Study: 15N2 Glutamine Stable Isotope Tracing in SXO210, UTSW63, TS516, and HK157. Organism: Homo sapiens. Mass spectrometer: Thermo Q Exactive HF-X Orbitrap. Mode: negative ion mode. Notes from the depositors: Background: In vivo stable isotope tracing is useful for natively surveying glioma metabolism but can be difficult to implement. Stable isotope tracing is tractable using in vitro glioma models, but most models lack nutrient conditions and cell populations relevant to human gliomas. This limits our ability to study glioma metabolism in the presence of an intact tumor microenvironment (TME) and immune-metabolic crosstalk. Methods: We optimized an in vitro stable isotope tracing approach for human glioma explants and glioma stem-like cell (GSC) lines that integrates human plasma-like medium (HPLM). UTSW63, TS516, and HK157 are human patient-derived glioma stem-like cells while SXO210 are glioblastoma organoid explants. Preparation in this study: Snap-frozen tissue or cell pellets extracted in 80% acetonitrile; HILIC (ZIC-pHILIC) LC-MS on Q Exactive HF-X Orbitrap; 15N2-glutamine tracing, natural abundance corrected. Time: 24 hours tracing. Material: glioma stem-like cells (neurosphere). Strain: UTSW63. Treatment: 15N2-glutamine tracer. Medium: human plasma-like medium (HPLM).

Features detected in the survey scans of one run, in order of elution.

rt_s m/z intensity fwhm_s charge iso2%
478 96.977 8.4e4 28 - -
478 196.900 7.1e4 8 - -
478 328.925 6.5e4 17 - -
478 134.925 5.0e4 8 - -
478 180.926 4.2e4 6 - -
478 174.962 4.2e4 12 - -
478 278.903 3.4e4 7 - -
480 154.947 6.1e5 8 - -
480 189.004 2.9e5 7 - -
480 114.019 2.4e5 10 - -
480 153.028 1.0e5 7 - -
480 191.002 9.3e4 7 - -
480 74.962 8.9e4 12 - -
480 112.985 7.9e4 60 - -
480 246.981 7.5e4 16 - -
480 340.924 6.9e4 10 - -
480 216.023 6.8e4 6 - -
480 222.936 6.3e4 7 - -
480 286.916 4.4e4 8 - -
480 302.890 4.4e4 7 - -
480 196.983 3.9e4 10 - -
480 244.905 3.4e4 5 - -
480 203.023 3.0e4 14 - -
481 113.035 2.6e5 9 - -
481 113.024 2.5e5 22 - -
481 232.979 2.0e5 19 - -
481 242.051 1.6e5 17 - -
481 132.043 1.6e5 8 - -
481 220.944 1.1e5 8 - -
481 204.913 8.8e4 9 - -
481 220.887 8.0e4 9 - -
481 236.918 6.0e4 10 - -
481 159.066 5.8e4 35 - -
481 292.891 5.6e4 11 - -
481 335.902 5.4e4 6 - -
481 119.010 5.3e4 39 - -
481 254.961 5.1e4 11 - -
481 311.109 4.6e4 8 - -
481 213.049 4.6e4 7 - -
481 280.957 4.1e4 10 - -
481 141.013 3.8e4 15 - -
481 133.004 3.8e4 12 - -
481 313.931 3.6e4 8 - -
481 176.983 3.5e4 8 - -
481 244.982 3.1e4 6 - -
482 173.957 3.4e5 15 - -
482 166.054 3.2e5 399 - -
482 286.912 3.0e5 12 - -
482 174.954 2.2e5 13 - -
482 95.980 1.1e5 24 - -
482 143.035 1.0e5 65 - -
482 233.924 1.0e5 10 - -
482 243.029 7.7e4 6 - -
482 118.951 7.4e4 12 - -
482 262.955 6.9e4 9 - -
482 197.958 5.3e4 16 - -
482 180.952 5.1e4 15 - -
482 287.911 5.1e4 8 - -
482 268.901 4.8e4 11 - -
482 234.921 4.6e4 15 - -
482 156.944 4.5e4 10 - -
482 305.011 4.3e4 7 - -
482 117.055 4.0e4 12 - -
482 162.960 3.6e4 5 - -
482 113.952 3.3e4 12 - -
482 144.066 3.1e4 7 - -
483 231.018 3.8e5 8 - -
483 235.953 1.4e5 14 - -
483 155.947 7.6e4 14 - -
483 131.048 5.6e4 7 - -
483 180.944 5.5e4 6 - -
483 211.931 5.2e4 17 - -
483 101.042 4.0e4 21 - -
483 292.945 3.4e4 10 - -
484 128.010 3.6e5 17 - -
484 154.928 9.2e4 9 - -
484 95.962 9.1e4 8 - -
484 154.028 4.2e4 9 - -
484 172.999 4.1e4 13 - -
484 111.009 3.9e4 17 - -
484 237.091 3.6e4 19 - -
485 218.035 4.6e5 8 - -
485 203.067 3.8e5 15 - -
485 283.029 3.1e5 10 - -
485 361.007 2.6e5 12 - -
485 178.972 2.0e5 9 - -
485 367.105 1.5e5 9 - -
485 664.117 8.4e4 9 - -
485 246.020 7.6e4 6 - -
485 112.051 5.2e4 22 - -
485 205.052 5.2e4 12 - -
485 155.065 4.9e4 12 - -
485 78.946 4.7e4 5 - -
485 384.830 3.5e4 13 - -
485 154.065 3.3e4 12 - -
487 122.985 5.9e5 8 - -
487 182.058 5.9e5 8 - -
487 273.086 3.8e5 7 - -
487 244.059 3.6e5 8 - -
487 143.046 1.4e5 9 - -
